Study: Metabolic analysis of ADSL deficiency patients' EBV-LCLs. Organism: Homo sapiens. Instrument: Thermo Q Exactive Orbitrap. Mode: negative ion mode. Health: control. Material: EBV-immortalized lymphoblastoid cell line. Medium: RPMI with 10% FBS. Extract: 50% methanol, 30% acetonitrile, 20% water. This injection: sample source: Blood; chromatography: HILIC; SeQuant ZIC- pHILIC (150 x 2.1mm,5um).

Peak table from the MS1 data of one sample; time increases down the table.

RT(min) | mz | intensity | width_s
2.31 | 146.966 | 5.8e4 | 16
2.33 | 228.932 | 5.4e5 | 26
2.33 | 176.039 | 2.5e5 | 11
2.33 | 188.939 | 2.5e5 | 30
2.33 | 154.947 | 2.0e5 | 29
2.33 | 400.868 | 1.7e5 | 12
2.33 | 186.974 | 9.9e4 | 11
2.33 | 281.099 | 9.5e4 | 11
2.33 | 312.915 | 8.9e4 | 23
2.33 | 268.925 | 8.2e4 | 17
2.33 | 203.056 | 6.3e4 | 6
2.33 | 377.983 | 6.0e4 | 10
2.35 | 125.900 | 2.8e5 | 6
2.35 | 334.897 | 2.2e5 | 14
2.35 | 219.164 | 1.4e5 | 17
2.35 | 105.038 | 7.3e4 | 23
2.35 | 244.906 | 6.8e4 | 17
2.37 | 108.996 | 7.0e5 | 35
2.37 | 194.906 | 5.1e5 | 19
2.37 | 124.040 | 1.1e5 | 12
2.37 | 312.012 | 7.9e4 | 11
2.37 | 310.878 | 7.2e4 | 7
2.37 | 154.942 | 5.6e4 | 19
2.39 | 109.041 | 1.3e5 | 22
2.39 | 195.906 | 1.0e5 | 10
2.39 | 219.207 | 6.3e4 | 7
2.39 | 163.113 | 6.2e4 | 39
2.39 | 204.913 | 5.9e4 | 16
2.41 | 184.968 | 3.3e5 | 122
2.41 | 125.900 | 2.4e5 | 10
2.41 | 140.978 | 1.2e5 | 101
2.41 | 117.929 | 8.3e4 | 84
2.41 | 93.018 | 6.7e4 | 10
2.41 | 290.988 | 5.9e4 | 5
2.43 | 122.968 | 2.3e5 | 98
2.43 | 239.112 | 7.4e4 | 19
2.43 | 219.143 | 6.6e4 | 13
2.45 | 129.092 | 7.9e5 | 48
2.45 | 76.970 | 3.0e5 | 80
2.45 | 75.014 | 1.8e5 | 5
2.45 | 206.950 | 1.6e5 | 22
2.45 | 171.031 | 7.4e4 | 21
2.45 | 186.077 | 6.2e4 | 6
2.45 | 195.139 | 6.1e4 | 16
2.45 | 834.588 | 5.7e4 | 11
2.45 | 134.973 | 5.4e4 | 9
2.47 | 115.004 | 1.6e5 | 84
2.47 | 444.200 | 1.2e5 | 10
2.47 | 294.180 | 8.4e4 | 8
2.47 | 261.113 | 6.5e4 | 8
2.49 | 93.009 | 3.3e5 | 294
2.49 | 199.007 | 2.7e5 | 27
2.49 | 268.740 | 8.6e4 | 10
2.49 | 267.160 | 7.7e4 | 12
2.49 | 873.672 | 7.2e4 | 6
2.49 | 185.996 | 5.9e4 | 8
2.52 | 129.019 | 6.0e5 | 10
2.52 | 763.562 | 4.8e5 | 11
2.52 | 212.835 | 3.9e5 | 10
2.52 | 164.083 | 2.4e5 | 16
2.52 | 194.869 | 2.3e5 | 56
2.52 | 337.906 | 1.5e5 | 15
2.52 | 214.071 | 9.8e4 | 44
2.52 | 169.066 | 9.8e4 | 79
2.52 | 793.544 | 8.8e4 | 5
2.52 | 342.135 | 7.5e4 | 6
2.52 | 210.114 | 6.0e4 | 10
2.52 | 337.166 | 5.7e4 | 6
2.54 | 154.087 | 8.1e5 | 9
2.54 | 141.067 | 5.1e5 | 11
2.54 | 116.935 | 4.6e5 | 7
2.54 | 132.929 | 4.3e5 | 9
2.54 | 214.833 | 4.0e5 | 10
2.54 | 242.176 | 2.5e5 | 7
2.54 | 152.072 | 2.1e5 | 11
2.54 | 381.204 | 1.8e5 | 16
2.54 | 262.145 | 1.5e5 | 35
2.54 | 386.183 | 1.5e5 | 9
2.54 | 110.000 | 1.3e5 | 30
2.54 | 203.869 | 1.2e5 | 5
2.54 | 325.156 | 1.1e5 | 8
2.54 | 885.552 | 1.0e5 | 11
2.54 | 283.155 | 9.8e4 | 16
2.54 | 328.156 | 9.8e4 | 8
2.54 | 108.022 | 9.5e4 | 25
2.54 | 135.971 | 9.5e4 | 15
2.54 | 252.135 | 9.4e4 | 4
2.54 | 193.087 | 8.9e4 | 14
2.54 | 188.951 | 7.0e4 | 5
2.54 | 130.095 | 7.0e4 | 20
2.56 | 115.040 | 6.1e5 | 218
2.56 | 171.066 | 5.7e5 | 7
2.56 | 238.109 | 5.5e5 | 16
2.56 | 436.284 | 4.6e5 | 6
2.56 | 241.073 | 4.3e5 | 6
2.56 | 464.315 | 4.0e5 | 6
2.56 | 248.080 | 3.7e5 | 5
2.56 | 584.358 | 3.6e5 | 5
2.56 | 213.078 | 3.5e5 | 9
2.56 | 260.129 | 3.2e5 | 7
2.56 | 223.109 | 3.0e5 | 6
2.56 | 165.056 | 3.0e5 | 6
2.56 | 582.343 | 2.3e5 | 5
2.56 | 478.295 | 2.2e5 | 5
2.56 | 225.077 | 1.9e5 | 9
2.56 | 183.077 | 1.7e5 | 14
2.56 | 397.199 | 1.6e5 | 6
2.56 | 283.119 | 1.6e5 | 9
2.56 | 110.025 | 1.6e5 | 14
2.56 | 152.986 | 1.5e5 | 9
2.56 | 197.082 | 1.4e5 | 9
2.56 | 238.122 | 1.4e5 | 5
2.56 | 297.135 | 1.4e5 | 7
2.56 | 127.897 | 1.4e5 | 25
2.56 | 193.050 | 1.3e5 | 9
2.56 | 330.172 | 1.3e5 | 14
2.56 | 167.071 | 1.2e5 | 15
2.56 | 183.103 | 1.2e5 | 10
2.56 | 123.045 | 1.2e5 | 7
2.56 | 223.798 | 1.2e5 | 4
2.56 | 133.066 | 1.1e5 | 7
2.56 | 281.140 | 1.1e5 | 14
2.56 | 253.108 | 1.0e5 | 10
2.56 | 300.120 | 1.0e5 | 7
2.56 | 221.082 | 9.4e4 | 7
2.56 | 254.103 | 9.3e4 | 12
2.56 | 125.024 | 8.3e4 | 38
2.56 | 349.166 | 7.8e4 | 10
2.56 | 351.145 | 7.8e4 | 10
2.56 | 311.150 | 7.1e4 | 6
2.56 | 219.207 | 5.4e4 | 24
2.58 | 157.051 | 8.1e5 | 5
2.58 | 143.071 | 6.7e5 | 16
2.58 | 202.109 | 6.6e5 | 5
2.58 | 117.056 | 5.6e5 | 6
2.58 | 184.098 | 5.5e5 | 5
2.58 | 556.326 | 5.4e5 | 5
2.58 | 156.067 | 5.1e5 | 6
2.58 | 99.056 | 5.0e5 | 7
2.58 | 143.035 | 4.8e5 | 6
2.58 | 199.061 | 4.7e5 | 5
2.58 | 187.061 | 4.6e5 | 6
2.58 | 127.040 | 4.5e5 | 6
2.58 | 245.103 | 4.4e5 | 5
2.58 | 231.087 | 4.2e5 | 5
2.58 | 123.056 | 4.1e5 | 6
2.58 | 599.321 | 4.0e5 | 5
2.58 | 134.061 | 3.9e5 | 6
2.58 | 188.093 | 3.9e5 | 7
2.58 | 125.900 | 3.7e5 | 14
2.58 | 201.077 | 3.5e5 | 7
2.58 | 215.093 | 3.4e5 | 6
2.58 | 158.082 | 3.4e5 | 5
2.58 | 99.045 | 3.3e5 | 11
2.58 | 242.013 | 3.3e5 | 6
2.58 | 145.051 | 3.1e5 | 6
2.58 | 185.046 | 3.1e5 | 5
2.58 | 226.109 | 3.0e5 | 4
2.58 | 170.082 | 2.9e5 | 9
2.58 | 233.103 | 2.9e5 | 5
2.58 | 159.066 | 2.7e5 | 7
2.58 | 155.071 | 2.7e5 | 7
2.58 | 217.072 | 2.7e5 | 6
2.58 | 146.908 | 2.7e5 | 4
2.58 | 140.072 | 2.6e5 | 13
2.58 | 99.009 | 2.5e5 | 6
2.58 | 243.087 | 2.3e5 | 5
2.58 | 132.868 | 2.3e5 | 20
2.58 | 131.071 | 2.2e5 | 7
2.58 | 133.087 | 2.1e5 | 6
2.58 | 159.030 | 2.0e5 | 9
2.58 | 199.098 | 2.0e5 | 7
2.58 | 257.103 | 2.0e5 | 7
2.58 | 155.035 | 2.0e5 | 6
2.58 | 269.103 | 2.0e5 | 11
2.58 | 131.035 | 1.9e5 | 14
2.58 | 229.072 | 1.8e5 | 6
2.58 | 111.045 | 1.8e5 | 7
2.58 | 203.056 | 1.8e5 | 6
2.58 | 189.077 | 1.7e5 | 7
2.58 | 247.119 | 1.7e5 | 6
2.58 | 211.061 | 1.7e5 | 6
2.58 | 184.061 | 1.7e5 | 9
2.58 | 215.056 | 1.7e5 | 5
2.58 | 217.108 | 1.7e5 | 5
2.58 | 452.279 | 1.7e5 | 5
2.58 | 159.103 | 1.6e5 | 6
2.58 | 255.088 | 1.6e5 | 7
2.58 | 187.098 | 1.6e5 | 6
2.58 | 203.093 | 1.5e5 | 5
2.58 | 269.140 | 1.4e5 | 12
2.58 | 224.093 | 1.4e5 | 6
2.58 | 198.077 | 1.4e5 | 4
2.58 | 229.108 | 1.4e5 | 7
2.58 | 211.098 | 1.4e5 | 7
2.58 | 141.056 | 1.3e5 | 21
2.58 | 313.130 | 1.3e5 | 6
2.58 | 196.098 | 1.3e5 | 7
2.58 | 299.114 | 1.3e5 | 5
2.58 | 285.135 | 1.3e5 | 6
2.58 | 267.124 | 1.3e5 | 7
2.58 | 271.119 | 1.3e5 | 6
2.58 | 241.108 | 1.3e5 | 7
2.58 | 287.114 | 1.2e5 | 7
2.58 | 261.098 | 1.2e5 | 5
2.58 | 180.067 | 1.2e5 | 13
2.58 | 145.087 | 1.2e5 | 6
2.58 | 125.061 | 1.2e5 | 21
2.58 | 309.135 | 1.2e5 | 9
2.58 | 255.124 | 1.2e5 | 6
2.58 | 149.061 | 1.1e5 | 9
2.58 | 183.066 | 1.1e5 | 7
2.58 | 169.051 | 1.1e5 | 10
2.58 | 154.051 | 1.1e5 | 10
2.58 | 259.082 | 1.1e5 | 5
2.58 | 355.140 | 1.1e5 | 5
2.58 | 299.150 | 1.0e5 | 9
2.58 | 315.145 | 9.9e4 | 5
2.58 | 301.130 | 9.9e4 | 10
2.58 | 109.030 | 9.7e4 | 7
2.58 | 259.119 | 9.6e4 | 6
2.58 | 285.098 | 9.6e4 | 6
2.58 | 347.150 | 9.6e4 | 6
2.58 | 242.104 | 9.5e4 | 5
2.58 | 195.066 | 9.3e4 | 7
2.58 | 271.155 | 9.3e4 | 10
2.58 | 209.082 | 8.9e4 | 11
2.58 | 181.087 | 8.8e4 | 12
2.58 | 311.114 | 8.4e4 | 6
2.58 | 188.035 | 8.3e4 | 9
2.58 | 181.062 | 8.2e4 | 6
2.58 | 243.124 | 8.1e4 | 10
2.58 | 227.129 | 8.0e4 | 17
2.58 | 182.046 | 7.4e4 | 13
2.58 | 245.067 | 6.9e4 | 6
2.58 | 154.942 | 6.2e4 | 10
2.60 | 454.112 | 3.5e5 | 4
2.60 | 166.051 | 2.4e5 | 13
2.60 | 125.036 | 2.3e5 | 5
2.60 | 113.061 | 1.8e5 | 64
2.60 | 144.067 | 1.7e5 | 6
2.60 | 147.066 | 1.6e5 | 9
2.60 | 162.023 | 1.5e5 | 6
2.60 | 203.002 | 1.4e5 | 4
2.60 | 175.061 | 1.4e5 | 54
2.60 | 145.014 | 1.2e5 | 5
2.60 | 122.072 | 1.1e5 | 5
2.60 | 207.087 | 1.1e5 | 5
2.60 | 456.237 | 1.0e5 | 10
2.60 | 221.150 | 9.9e4 | 118
2.60 | 106.041 | 9.5e4 | 7
2.60 | 194.046 | 8.8e4 | 5
2.60 | 201.113 | 6.7e4 | 14
2.60 | 167.035 | 6.6e4 | 19
2.60 | 179.071 | 6.5e4 | 18
2.60 | 177.077 | 6.4e4 | 11
2.60 | 168.030 | 6.2e4 | 11
2.62 | 192.034 | 3.5e5 | 6
2.62 | 481.247 | 1.7e5 | 6
2.62 | 172.098 | 1.4e5 | 9
2.62 | 134.865 | 1.3e5 | 18
2.62 | 227.997 | 1.1e5 | 4
2.62 | 470.255 | 1.0e5 | 6
2.62 | 147.030 | 9.2e4 | 76
2.62 | 158.046 | 8.3e4 | 5
2.62 | 189.040 | 7.3e4 | 48
2.62 | 136.040 | 5.6e4 | 40
2.64 | 87.009 | 6.4e5 | 15
2.64 | 176.817 | 2.5e5 | 26
2.64 | 154.015 | 7.7e4 | 6
2.66 | 204.067 | 8.3e4 | 19
2.68 | 195.906 | 9.6e4 | 54
2.70 | 150.056 | 1.2e5 | 13
2.70 | 94.993 | 7.5e4 | 43
2.70 | 444.199 | 7.4e4 | 39
2.72 | 129.092 | 6.7e5 | 25
2.72 | 133.051 | 4.9e5 | 6
2.72 | 114.936 | 1.5e5 | 49
2.72 | 400.868 | 1.3e5 | 60
2.72 | 219.186 | 1.1e5 | 24
2.77 | 73.030 | 5.2e5 | 18
2.77 | 125.900 | 2.1e5 | 8
2.79 | 97.030 | 6.7e4 | 42
2.81 | 179.035 | 4.3e5 | 21
2.81 | 437.215 | 2.5e5 | 20
2.81 | 298.030 | 1.5e5 | 21
2.81 | 139.023 | 9.1e4 | 241
2.81 | 185.013 | 6.5e4 | 20
2.83 | 125.900 | 2.7e5 | 6
2.83 | 392.069 | 1.6e5 | 23
2.83 | 300.028 | 1.4e5 | 23
2.85 | 281.099 | 5.4e5 | 24
2.85 | 219.101 | 6.8e4 | 19
2.87 | 162.077 | 2.8e5 | 13
2.87 | 97.041 | 7.7e4 | 96
2.87 | 120.046 | 7.4e4 | 29
2.89 | 169.123 | 7.8e4 | 54
2.91 | 88.040 | 2.3e5 | 36
2.91 | 240.085 | 2.2e5 | 25
2.91 | 151.076 | 5.6e4 | 40
2.93 | 219.142 | 6.4e4 | 30
2.93 | 218.071 | 5.5e4 | 13
2.96 | 220.107 | 1.2e5 | 24
2.96 | 218.114 | 9.6e4 | 13
2.96 | 207.830 | 5.9e4 | 23
2.98 | 219.186 | 1.1e5 | 23
2.98 | 312.012 | 9.7e4 | 64
2.98 | 144.030 | 6.7e4 | 32
2.98 | 249.782 | 6.2e4 | 35
2.98 | 426.287 | 5.9e4 | 19
3.02 | 78.919 | 2.4e5 | 38
3.02 | 146.082 | 9.2e4 | 28
3.02 | 131.054 | 7.5e4 | 23
3.04 | 73.030 | 5.2e5 | 28
3.04 | 125.900 | 2.5e5 | 10
3.04 | 110.976 | 1.7e5 | 20
3.04 | 262.067 | 9.9e4 | 24
3.06 | 166.018 | 5.3e5 | 23
3.06 | 218.067 | 5.6e4 | 11
3.10 | 76.970 | 3.0e5 | 25
3.10 | 377.983 | 7.2e4 | 59
3.12 | 173.045 | 5.7e5 | 25
3.12 | 125.900 | 1.8e5 | 13
3.12 | 312.915 | 9.5e4 | 63
3.12 | 84.951 | 6.0e4 | 11
3.14 | 103.999 | 5.7e5 | 49
3.14 | 162.960 | 5.2e5 | 71
3.14 | 190.072 | 2.9e5 | 25
3.14 | 266.090 | 2.2e5 | 14
3.14 | 272.883 | 9.6e4 | 53
3.14 | 269.212 | 9.1e4 | 51
3.14 | 216.088 | 6.5e4 | 18
3.14 | 244.906 | 6.5e4 | 40
3.17 | 346.016 | 1.5e5 | 9
3.17 | 243.081 | 1.5e5 | 24
3.17 | 348.014 | 1.2e5 | 13
3.17 | 249.063 | 5.4e4 | 6
3.19 | 329.086 | 3.3e5 | 10
3.19 | 334.897 | 2.2e5 | 62
3.19 | 196.029 | 1.9e5 | 23
3.19 | 89.021 | 1.5e5 | 5
3.19 | 219.164 | 1.1e5 | 29
3.19 | 163.040 | 8.3e4 | 26
3.19 | 272.922 | 8.3e4 | 36
3.21 | 90.971 | 1.9e5 | 234
3.21 | 142.917 | 1.5e5 | 64
3.21 | 172.062 | 7.8e4 | 33
3.21 | 215.129 | 6.2e4 | 16
3.23 | 80.917 | 2.6e5 | 59
3.23 | 232.925 | 2.3e5 | 52
3.23 | 82.954 | 1.7e5 | 21
3.25 | 78.919 | 2.2e5 | 8
3.27 | 170.997 | 6.4e5 | 55
3.27 | 76.970 | 2.7e5 | 5
3.27 | 294.904 | 2.2e5 | 63
3.29 | 154.947 | 2.6e5 | 54
3.29 | 268.925 | 9.4e4 | 52
3.29 | 308.116 | 6.6e4 | 20
3.31 | 221.012 | 3.6e5 | 21
3.31 | 186.046 | 3.3e5 | 20
3.31 | 74.025 | 1.2e5 | 35
3.31 | 290.030 | 8.0e4 | 45
3.31 | 140.035 | 6.9e4 | 44
3.31 | 219.208 | 5.4e4 | 6
3.33 | 194.906 | 5.8e5 | 57
3.33 | 254.882 | 1.5e5 | 43
3.33 | 89.031 | 1.3e5 | 15
3.33 | 71.014 | 9.7e4 | 56
3.33 | 355.016 | 6.6e4 | 16
3.33 | 228.127 | 5.8e4 | 30
3.35 | 129.092 | 7.0e5 | 20
3.35 | 95.980 | 4.0e5 | 123
3.35 | 129.019 | 2.5e5 | 6
3.35 | 252.884 | 1.1e5 | 53
3.35 | 156.943 | 8.1e4 | 55
3.35 | 179.056 | 7.1e4 | 19
3.35 | 210.114 | 5.6e4 | 14
3.37 | 182.054 | 3.7e5 | 23
3.37 | 112.052 | 3.5e5 | 5
3.37 | 76.970 | 2.9e5 | 54
3.37 | 89.015 | 2.8e5 | 5
3.37 | 125.900 | 2.4e5 | 14
3.37 | 78.919 | 2.2e5 | 29
3.37 | 178.072 | 6.5e4 | 11
3.40 | 307.112 | 3.2e5 | 28
3.40 | 103.040 | 2.9e5 | 59
3.40 | 89.002 | 9.4e4 | 19
3.40 | 89.047 | 7.5e4 | 9
3.40 | 83.036 | 6.7e4 | 11
3.42 | 73.030 | 5.1e5 | 11
3.42 | 228.932 | 5.1e5 | 64
3.42 | 89.027 | 4.9e5 | 19
3.42 | 219.187 | 1.1e5 | 28
3.42 | 204.913 | 7.8e4 | 11
3.42 | 202.072 | 6.7e4 | 9
3.42 | 94.984 | 5.8e4 | 59
3.42 | 267.066 | 5.7e4 | 9
3.44 | 102.056 | 6.4e5 | 40
3.44 | 173.957 | 2.2e5 | 57
3.44 | 140.919 | 1.8e5 | 57
